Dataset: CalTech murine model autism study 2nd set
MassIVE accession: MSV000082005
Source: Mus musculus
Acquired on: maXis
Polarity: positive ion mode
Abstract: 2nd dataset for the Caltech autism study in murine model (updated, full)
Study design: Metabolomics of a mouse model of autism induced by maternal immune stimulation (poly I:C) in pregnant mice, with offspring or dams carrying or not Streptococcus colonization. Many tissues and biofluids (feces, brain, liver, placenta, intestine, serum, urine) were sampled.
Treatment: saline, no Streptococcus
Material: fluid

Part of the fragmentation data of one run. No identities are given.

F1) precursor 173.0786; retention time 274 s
# MZ intensity
90.8996 112
131.9290 112
132.0009 59
149.9403 56
150.0140 180
150.9331 86
151.0140 139
155.1029 77
167.9491 239
173.0767 1000

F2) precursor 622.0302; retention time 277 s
# MZ intensity
247.9317 67
289.9561 50
291.9432 55
293.0309 50
307.0092 57
466.0836 65
494.9880 55
539.9987 68
620.3653 58
622.0292 1000

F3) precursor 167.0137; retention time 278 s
# MZ intensity
84.9583 932
121.0298 123
125.9666 150
125.9892 714
126.9910 127
143.9973 1000
151.0977 105
154.9950 105
162.0098 314
165.0072 150

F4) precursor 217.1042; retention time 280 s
# MZ intensity
141.9081 135
151.9996 135
153.9819 196
165.0074 122
175.9222 131
185.1316 131
186.1054 131
194.1346 265
195.0182 151
217.1050 1000

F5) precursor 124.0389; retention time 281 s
# MZ intensity
78.0331 54
80.0480 91
83.0446 83
84.9581 71
102.9672 66
124.0377 1000

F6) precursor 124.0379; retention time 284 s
# MZ intensity
79.0415 95
91.0292 109
97.0184 68
100.0326 114
106.0275 109
111.0343 92
124.0385 1000

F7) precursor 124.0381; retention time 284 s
# MZ intensity
99.0240 64
112.0134 70
124.0399 1000

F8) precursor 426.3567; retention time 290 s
# MZ intensity
99.1139 578
239.1493 622
259.1579 600
276.9825 689
318.9102 533
352.9182 600
361.9563 1000
365.8107 511
406.9106 511
409.3432 533

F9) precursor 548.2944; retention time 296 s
# MZ intensity
120.9629 122
207.9963 136
247.9325 107
341.3053 476
342.3074 132
461.2656 292
462.2701 117
526.5126 130
527.0225 145
548.2966 1000

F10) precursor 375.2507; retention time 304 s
# MZ intensity
104.1055 86
158.9262 78
194.0935 66
235.1630 69
250.8703 78
279.1265 72
332.9348 78
346.6671 98
352.8810 69
375.2507 1000

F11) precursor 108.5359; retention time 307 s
# MZ intensity
96.5947 111
97.5156 236
97.5630 130
97.7213 58
98.0137 106
98.5129 1000
98.5558 53
100.2563 58
105.0320 106

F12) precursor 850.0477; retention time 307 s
# MZ intensity
299.9372 40
319.9315 60
411.9359 46
543.9673 79
563.9726 48
655.9766 44
675.9833 127
807.9966 1000
809.0003 169
850.0471 321

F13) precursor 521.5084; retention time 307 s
# MZ intensity
104.1070 272
125.0002 43
184.0723 1000
258.1040 44
341.3033 78
506.3613 61

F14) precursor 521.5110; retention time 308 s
# MZ intensity
104.1066 352
124.9991 71
155.0138 95
167.1579 40
184.0740 1000
185.0758 64
341.3080 86
498.4943 58
506.3586 142
507.5018 50

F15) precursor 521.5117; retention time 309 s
# MZ intensity
104.1067 260
125.0003 130
166.0607 71
184.0734 1000
420.3379 61
449.0406 69
472.2031 78
498.4922 156
506.3706 90
507.4958 84

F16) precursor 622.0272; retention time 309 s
# MZ intensity
227.9278 70
247.9336 72
281.0418 103
295.7996 66
352.9511 76
411.9753 72
477.9862 74
508.9294 76
539.9628 93
622.0261 1000

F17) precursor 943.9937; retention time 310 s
# MZ intensity
200.1418 91
256.9483 91
387.1446 114
592.1772 134
748.7348 141
787.8703 97
789.1675 87
818.0132 97
922.0015 81
943.9869 1000

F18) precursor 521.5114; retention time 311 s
# MZ intensity
124.9991 76
184.0736 1000
378.8923 74
406.1033 74
492.5095 76
498.5019 150
507.5133 104
507.9996 85
510.0070 112
516.5076 117

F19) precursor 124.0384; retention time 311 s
# MZ intensity
81.0688 59
83.0224 61
88.0229 86
102.9697 80
124.0388 1000

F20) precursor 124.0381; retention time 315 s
# MZ intensity
84.9603 95
100.0327 56
103.0281 76
113.9610 71
124.0390 1000

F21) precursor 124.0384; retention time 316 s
# MZ intensity
108.9496 112
111.9917 105
112.0292 84
116.9648 52
124.0402 1000

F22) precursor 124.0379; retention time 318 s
# MZ intensity
84.9527 69
91.0280 115
101.0267 66
102.9741 94
104.0154 94
113.9402 48
119.9943 82
124.0375 1000

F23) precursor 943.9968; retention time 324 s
# MZ intensity
371.1983 171
388.7384 118
498.8608 162
535.8298 162
786.7344 127
849.1398 127
863.0530 127
899.3491 140
941.9440 118
944.0043 1000

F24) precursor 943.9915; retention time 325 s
# MZ intensity
104.1070 129
216.9187 139
301.9819 109
522.4471 124
674.7671 134
760.8599 139
776.9199 178
815.6652 139
924.0596 119
943.9887 1000

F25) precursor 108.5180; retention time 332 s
# MZ intensity
86.0050 593
87.0005 981
89.9055 315
96.0104 1000
98.0139 537
105.0169 611
105.0313 629

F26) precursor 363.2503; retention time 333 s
# MZ intensity
104.9849 134
149.0251 96
169.8936 176
256.1459 100
337.0784 113
340.1008 113
345.2332 100
347.1325 180
361.2196 113
363.2514 1000

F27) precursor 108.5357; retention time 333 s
# MZ intensity
88.9533 108
95.0133 88
96.0063 85
96.5077 65
97.5148 281
97.5496 42
98.5121 1000

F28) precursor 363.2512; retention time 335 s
# MZ intensity
207.0233 146
231.0451 162
242.9286 182
284.9538 197
294.9698 151
299.1520 202
302.9960 157
328.7026 162
349.8775 157
363.2548 1000

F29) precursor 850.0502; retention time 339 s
# MZ intensity
245.9379 78
246.9176 47
299.9250 55
563.9655 49
675.9811 127
807.8906 45
808.0001 1000
809.0004 140
850.0553 352

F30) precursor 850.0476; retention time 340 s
# MZ intensity
175.9914 42
411.9366 44
563.9709 60
675.9784 110
808.0002 1000
808.9349 50
809.0083 134
850.0457 385

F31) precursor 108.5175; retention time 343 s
# MZ intensity
86.0104 89
86.5113 145
87.0082 86
89.5077 194
96.0078 125
97.5078 79
98.5109 1000

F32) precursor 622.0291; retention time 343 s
# MZ intensity
245.9459 87
287.9469 72
331.9521 63
351.9631 59
391.9940 64
500.7658 61
619.3740 83
619.4409 641
620.4417 215
622.0284 1000

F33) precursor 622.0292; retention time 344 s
# MZ intensity
245.9307 72
269.9319 78
331.9475 50
373.9600 50
394.0879 53
475.9921 63
540.0051 77
619.4390 668
620.4455 258
622.0286 1000

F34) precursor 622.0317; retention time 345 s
# MZ intensity
245.9395 67
246.9197 58
269.9359 60
355.9075 44
475.9729 44
535.6370 40
554.9109 44
619.4422 555
620.4359 109
622.0328 1000

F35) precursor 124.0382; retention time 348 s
# MZ intensity
81.0694 71
88.0242 74
98.0173 91
106.0276 63
113.9525 63
124.0392 1000

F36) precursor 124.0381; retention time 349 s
# MZ intensity
80.0484 69
84.9616 45
124.0390 1000

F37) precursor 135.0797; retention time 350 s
# MZ intensity
95.0490 215
96.0738 60
105.0415 39
107.0475 217
109.0673 32
119.0839 50
135.0784 1000

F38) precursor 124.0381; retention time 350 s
# MZ intensity
100.0306 81
124.0369 1000

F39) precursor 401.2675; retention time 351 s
# MZ intensity
179.0802 174
253.0885 123
294.9804 153
337.2162 157
338.2009 114
344.1729 114
359.7768 119
399.2047 237
399.3031 1000
401.2633 784

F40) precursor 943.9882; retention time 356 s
# MZ intensity
140.0484 114
187.0679 152
303.9842 162
344.1532 100
429.1589 109
441.0085 133
483.8138 100
524.7652 119
874.8889 157
943.9930 1000

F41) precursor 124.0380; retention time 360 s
# MZ intensity
102.9679 48
116.9684 69
124.0385 1000

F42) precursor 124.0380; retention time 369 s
# MZ intensity
99.9457 77
116.9715 54
124.0396 1000

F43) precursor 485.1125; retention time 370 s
# MZ intensity
117.0949 85
201.0565 80
303.0543 107
335.7239 77
398.8239 77
404.9240 95
409.9655 90
448.0067 92
462.0052 109
485.1140 1000

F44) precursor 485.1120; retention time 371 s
# MZ intensity
141.0708 116
175.1287 129
176.9497 120
227.0392 116
355.0750 182
376.0188 133
410.2545 120
424.8350 133
455.0773 120
485.1136 1000

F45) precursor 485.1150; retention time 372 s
# MZ intensity
85.1016 127
190.0531 120
196.8749 120
241.9276 120
367.0518 127
398.9056 146
445.0083 124
445.1757 120
465.2773 112
485.1135 1000

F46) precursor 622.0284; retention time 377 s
# MZ intensity
125.9937 80
238.9789 80
247.9285 88
274.9334 144
329.9502 107
331.9533 189
540.0118 261
588.4833 123
619.3620 120
622.0254 1000

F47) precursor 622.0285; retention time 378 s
# MZ intensity
188.0442 57
240.8479 87
337.1002 59
350.9036 60
484.7788 59
559.0306 62
570.0571 119
588.0777 59
619.3715 144
622.0298 1000

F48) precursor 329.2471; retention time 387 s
# MZ intensity
115.0525 232
139.0716 295
175.1475 268
187.1520 259
191.1040 191
205.1282 227
269.2236 245
273.1938 195
311.2295 259
329.2440 1000

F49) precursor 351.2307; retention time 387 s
# MZ intensity
151.0374 99
184.0770 87
185.0738 87
275.2394 90
293.1738 93
331.0962 96
331.2964 124
343.0507 134
349.2828 137
351.2284 1000

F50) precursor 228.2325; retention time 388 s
# MZ intensity
83.0869 96
104.9664 121
119.9821 78
160.9260 75
163.9335 84
186.9484 68
208.9014 90
220.1224 90
222.1453 93
228.2319 1000

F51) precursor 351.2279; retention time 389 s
# MZ intensity
106.0731 114
145.0181 154
147.0038 127
150.0614 158
151.0497 211
155.1249 184
266.9774 140
292.9195 105
332.9779 105
351.2311 1000

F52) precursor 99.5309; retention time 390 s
# MZ intensity
79.0192 403
83.0864 292
87.0055 750
88.0045 1000
88.0216 750
96.0094 542

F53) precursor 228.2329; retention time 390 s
# MZ intensity
84.9608 53
161.9684 88
169.1958 100
170.7888 85
181.0113 95
186.0515 63
188.9887 55
221.1500 60
222.1507 78
228.2330 1000

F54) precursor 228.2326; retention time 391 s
# MZ intensity
117.9790 65
137.0540 79
173.0665 71
186.1023 71
186.9813 59
189.9458 96
204.9680 119
216.8870 34
228.2320 1000

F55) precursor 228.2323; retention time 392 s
# MZ intensity
83.0831 49
84.9614 57
121.0984 52
139.0660 94
139.1457 69
181.0603 82
186.9503 109
193.1066 77
217.0477 52
228.2322 1000

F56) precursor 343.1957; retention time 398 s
# MZ intensity
133.0304 72
174.9609 95
186.9233 72
283.2423 72
297.1321 69
300.9115 69
314.8923 173
335.0801 78
341.1875 118
343.1945 1000

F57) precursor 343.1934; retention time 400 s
# MZ intensity
135.0029 135
183.0388 119
185.0493 100
231.9873 108
241.1124 100
260.8926 169
282.2475 131
327.0376 142
341.2452 154
343.1982 1000

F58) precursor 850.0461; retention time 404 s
# MZ intensity
319.9341 81
455.2856 52
563.9645 91
655.9767 90
675.9822 125
807.8882 89
808.0037 1000
808.9946 135
810.0065 56
850.0490 413

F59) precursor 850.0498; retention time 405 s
# MZ intensity
248.9169 53
365.1432 41
431.9522 41
635.9626 45
656.9847 44
675.9814 135
807.9252 107
808.0016 1000
809.0001 300
850.0434 429

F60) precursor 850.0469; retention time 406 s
# MZ intensity
300.9897 48
319.9292 48
543.9550 95
583.9985 49
675.9765 148
807.9020 55
808.0027 1000
808.1455 48
809.0026 144
850.0466 455

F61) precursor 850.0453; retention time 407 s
# MZ intensity
248.9216 45
379.2776 57
543.9641 52
583.9832 41
675.9834 213
693.9916 59
808.0001 1000
808.8884 49
809.0060 127
850.0421 285

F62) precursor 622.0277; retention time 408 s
# MZ intensity
239.1253 69
287.9537 71
289.9464 69
393.9641 80
411.2640 80
455.9822 140
579.2006 73
599.1248 71
619.3807 178
622.0353 1000

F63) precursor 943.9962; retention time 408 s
# MZ intensity
80.9456 109
266.9908 136
285.2484 118
328.8345 127
330.9100 109
337.2687 109
339.2902 164
533.3489 123
639.0021 123
944.0035 1000

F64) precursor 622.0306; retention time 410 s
# MZ intensity
204.9743 68
208.9904 65
212.9108 58
241.9354 77
245.9391 70
307.9497 62
308.8205 68
400.8236 63
619.3600 226
622.0258 1000

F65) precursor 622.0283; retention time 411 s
# MZ intensity
222.9682 67
330.0191 67
393.9695 86
398.9932 73
477.9908 86
540.0089 99
553.4952 71
558.0118 120
619.3682 151
622.0331 1000

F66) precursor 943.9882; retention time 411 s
# MZ intensity
329.2903 116
330.8119 89
359.0048 86
484.8385 89
507.5224 92
689.8582 89
694.3284 86
755.1541 125
937.1670 89
943.9975 1000

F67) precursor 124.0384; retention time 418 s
# MZ intensity
88.0177 139
122.0370 158
124.0380 1000

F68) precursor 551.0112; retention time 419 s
# MZ intensity
119.0839 1000
135.0743 386
263.1230 495
518.3597 436
519.5417 525
526.9902 535
527.9963 535
531.2764 980
536.9979 555
539.5034 664

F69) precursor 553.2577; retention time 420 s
# MZ intensity
134.0718 68
219.8847 64
419.1918 66
420.9123 72
526.9965 99
528.9927 118
536.9995 229
537.0398 85
540.4933 78
553.2551 1000

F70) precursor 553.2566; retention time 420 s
# MZ intensity
115.9642 39
214.7527 43
371.0994 32
509.4298 34
527.9977 152
529.0009 36
536.9751 38
537.9960 65
543.2706 34
553.2548 1000

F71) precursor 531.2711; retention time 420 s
# MZ intensity
111.0458 125
119.0854 1000
120.0865 266
121.0673 111
133.0672 172
356.0630 98
467.8438 104
484.9084 101
491.1203 98
517.2908 98

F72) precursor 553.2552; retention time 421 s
# MZ intensity
117.9579 63
186.9454 52
356.4322 40
374.0474 43
526.9885 41
527.9993 169
537.0047 118
539.9954 76
551.3597 52
553.2568 1000

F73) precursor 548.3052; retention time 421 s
# MZ intensity
119.0837 930
133.0789 191
133.9721 226
263.1301 317
395.4845 191
397.2047 302
527.9890 442
531.2725 1000
532.2573 216
536.9931 216

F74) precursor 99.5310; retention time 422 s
# MZ intensity
79.0272 242
88.0024 317
96.0102 275
97.0110 1000

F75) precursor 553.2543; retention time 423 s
# MZ intensity
196.0085 54
507.9630 58
520.0280 64
527.9996 58
528.4783 132
536.9950 114
537.5034 56
537.9847 58
538.4968 70
553.2570 1000

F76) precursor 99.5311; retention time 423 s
# MZ intensity
79.0175 604
88.0040 1000
89.0027 542
96.0113 687
97.0091 708

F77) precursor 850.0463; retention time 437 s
# MZ intensity
175.9906 54
248.9144 51
451.9452 61
563.9581 57
655.9841 81
675.9847 172
807.9967 1000
808.9861 117
850.0464 321

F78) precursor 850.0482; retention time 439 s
# MZ intensity
245.9408 91
331.2197 48
563.9656 83
655.9738 96
675.9858 124
807.8788 52
807.9995 1000
809.0040 192
810.0033 54
850.0478 383

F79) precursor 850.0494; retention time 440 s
# MZ intensity
246.9220 53
263.9257 41
299.9307 60
331.2114 40
551.4462 49
675.9816 114
808.0003 1000
809.0012 170
850.0476 324

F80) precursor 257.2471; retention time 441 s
# MZ intensity
81.0683 92
97.1013 112
103.0763 121
169.1060 121
174.8949 115
181.1598 89
200.0078 103
212.1476 92
233.9390 103
257.2508 1000

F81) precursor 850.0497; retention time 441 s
# MZ intensity
236.9578 41
245.9377 49
331.2148 105
388.9945 47
587.2679 50
675.9763 99
807.8541 54
808.0016 1000
809.0029 180
850.0463 172

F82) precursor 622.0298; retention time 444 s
# MZ intensity
161.0626 81
164.9583 91
183.0499 67
245.9359 97
267.9485 111
331.2129 127
540.0004 79
579.2125 62
619.3719 87
622.0278 1000

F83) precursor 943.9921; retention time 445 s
# MZ intensity
151.0193 105
210.0913 113
274.9438 109
313.2760 121
329.8242 152
353.3162 145
418.8257 113
451.8995 113
656.6115 109
943.9890 1000

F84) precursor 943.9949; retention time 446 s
# MZ intensity
420.2342 165
500.7180 160
554.8806 155
617.0715 165
825.9506 170
905.8135 210
906.9272 205
910.0168 150
923.0355 155
943.9808 1000

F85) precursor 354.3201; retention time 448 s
# MZ intensity
99.0573 201
147.0806 209
313.3068 395
322.0747 254
331.2997 1000
332.2864 261
335.0040 224
349.3074 306
350.3150 209
352.2967 246

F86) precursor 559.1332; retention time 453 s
# MZ intensity
80.9440 33
223.0664 35
224.0639 58
225.0437 33
227.0405 45
371.0984 42
372.0883 41
373.1014 93
375.0907 40
559.1322 1000

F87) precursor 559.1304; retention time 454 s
# MZ intensity
223.0641 42
298.0886 39
299.0596 43
300.0589 41
301.0609 95
357.0743 51
371.0983 48
372.0992 34
373.0971 59
559.1348 1000

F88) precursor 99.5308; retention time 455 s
# MZ intensity
82.9394 115
83.0818 298
88.0036 308
96.0109 673
97.0088 1000
97.0289 327

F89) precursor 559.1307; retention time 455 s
# MZ intensity
227.0395 63
287.0074 48
300.0612 43
311.8775 40
357.0670 138
371.1008 81
372.1042 46
373.1050 135
374.0963 77
559.1301 1000

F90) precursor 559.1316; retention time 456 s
# MZ intensity
207.1153 46
224.0718 50
225.0662 119
227.0427 77
301.0539 53
327.7504 52
357.0610 52
358.0671 47
383.0121 46
559.1295 1000

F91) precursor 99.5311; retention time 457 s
# MZ intensity
88.0243 179
88.0807 210
97.0096 1000

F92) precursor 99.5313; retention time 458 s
# MZ intensity
88.0033 1000
90.9465 104
96.0088 437
97.0093 844
98.0087 237

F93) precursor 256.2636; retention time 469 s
# MZ intensity
80.9450 112
97.0665 180
139.9832 88
141.9786 192
173.0888 108
200.9356 92
220.2096 88
239.9013 120
248.8952 108
256.2629 1000

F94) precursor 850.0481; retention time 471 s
# MZ intensity
185.9516 47
675.9813 142
807.8840 52
807.9373 142
808.0015 1000
809.0132 111
809.9938 51
850.0529 263

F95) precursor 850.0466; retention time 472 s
# MZ intensity
175.9848 50
248.9221 42
500.9952 43
563.9728 68
627.9794 47
675.9821 119
808.0004 1000
809.0078 268
850.0439 455

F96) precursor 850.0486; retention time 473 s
# MZ intensity
431.9496 60
563.9736 47
675.9848 87
676.9800 40
695.9825 58
807.9985 1000
808.9144 43
809.0080 132
850.0518 578

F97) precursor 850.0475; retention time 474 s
# MZ intensity
175.9845 47
245.9332 88
543.9586 73
563.7618 45
655.9694 97
675.9787 116
807.4471 44
808.0012 1000
809.0031 180
850.0504 282

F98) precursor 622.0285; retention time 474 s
# MZ intensity
164.9605 103
182.9663 107
303.9521 100
510.8967 97
549.6097 110
557.6291 113
578.2672 113
618.7256 97
619.3699 229
622.0286 1000

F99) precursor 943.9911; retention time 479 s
# MZ intensity
121.0252 112
136.0732 124
200.0047 100
337.2605 135
401.8761 92
404.8097 163
717.2589 92
909.0058 88
942.4896 92
943.9952 1000

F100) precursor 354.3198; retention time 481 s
# MZ intensity
115.0101 127
184.9797 118
237.1856 122
306.8575 114
313.2839 197
314.3014 175
331.2159 148
331.3045 1000
337.0974 148
354.3204 764
